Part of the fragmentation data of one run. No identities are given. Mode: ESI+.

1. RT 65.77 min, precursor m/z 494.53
476.4362, 999
439.2737, 772
370.4427, 559
477.3859, 230
449.3763, 155
463.7064, 89
266.3362, 74
460.5627, 65

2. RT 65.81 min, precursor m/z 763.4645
622.6865, 999
407.3908, 520
184.0595, 292
745.7856, 262
621.6958, 236
746.5563, 216
744.7479, 170
578.5944, 139
322.0944, 128
450.3401, 54
703.7123, 54
185.0690, 49
702.5608, 45
449.3675, 45

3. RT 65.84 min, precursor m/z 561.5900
543.6054, 999
525.5729, 80
503.5526, 72
544.5950, 65
165.2148, 64
435.5150, 63
477.4852, 62
519.5461, 59
123.1213, 57
151.1469, 56
542.6107, 43
351.3499, 41

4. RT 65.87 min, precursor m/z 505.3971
487.5231, 999
151.1637, 199
123.1333, 165
109.0868, 124
264.3242, 116
179.1974, 99
379.4468, 99
488.5344, 87
393.4465, 81
421.4977, 76
469.5113, 72
111.1487, 69
407.4906, 69
139.1467, 58
236.2249, 56
365.3572, 55
153.1137, 49
295.3412, 48

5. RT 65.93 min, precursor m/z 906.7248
184.0200, 999
765.7697, 264
888.9455, 188
592.5639, 118
871.9995, 93
723.7267, 75
847.7746, 54
871.3734, 54
615.7380, 53
889.8915, 50
887.9036, 45
605.5916, 41
185.1038, 40

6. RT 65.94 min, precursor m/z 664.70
552.3297, 999
309.2774, 685
608.3923, 647
337.3090, 589
496.2670, 555
495.2636, 239
551.3255, 227
646.6470, 132
607.3893, 75
647.5447, 74
365.3405, 41
109.1005, 41

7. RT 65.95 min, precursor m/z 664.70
608.4462, 999
646.7214, 378
607.6437, 152
647.6635, 138
552.3708, 132
309.3255, 131
337.3535, 124
629.6304, 56

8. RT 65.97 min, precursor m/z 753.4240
379.3516, 999
736.5062, 429
361.3583, 416
339.9360, 224
735.7204, 176
697.5795, 52
734.6750, 42

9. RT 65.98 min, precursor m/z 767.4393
393.3858, 999
750.2450, 451
375.3768, 381
340.0018, 168
748.8393, 58
711.6556, 54

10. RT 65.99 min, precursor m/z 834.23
355.0689, 999
221.0836, 674
357.0666, 674
281.0503, 580
356.0692, 516
184.0728, 511
149.0444, 473
299.0610, 379
341.0166, 282
285.0088, 239
282.0505, 219
417.0331, 210
225.0421, 202
283.0476, 196
343.0143, 186
147.0651, 181
239.0941, 178
359.0275, 175

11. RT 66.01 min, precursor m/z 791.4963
436.5009, 999
418.5005, 525
435.5149, 459
607.6654, 280
322.0501, 250
775.5997, 238
417.4808, 215
774.9109, 193
651.6854, 124
323.0504, 66
773.8951, 65
606.6937, 54
493.3954, 51
184.0641, 48

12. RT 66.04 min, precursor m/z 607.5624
267.2563, 999
249.2641, 213
589.7157, 140
551.3109, 135
137.1284, 107
151.1631, 87
588.6443, 85
323.3308, 54
325.3381, 49
165.1798, 49
590.6926, 47

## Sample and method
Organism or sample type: Homo sapiens
Acquired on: LTQ Orbitrap Velos
Study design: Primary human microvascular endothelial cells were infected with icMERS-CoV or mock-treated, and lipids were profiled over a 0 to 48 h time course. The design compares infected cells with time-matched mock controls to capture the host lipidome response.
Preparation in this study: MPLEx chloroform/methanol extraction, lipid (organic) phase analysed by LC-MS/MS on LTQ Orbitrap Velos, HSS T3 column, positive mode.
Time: 24 h
Material: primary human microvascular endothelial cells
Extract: MPLEx chloroform phase (lipids)
Method: lipidomics, positive mode, HSS T3 column, LTQ Orbitrap Velos
Treatment: mock infection
Title: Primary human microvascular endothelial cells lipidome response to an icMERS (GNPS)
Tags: omics, lipidomics, MERS-CoV
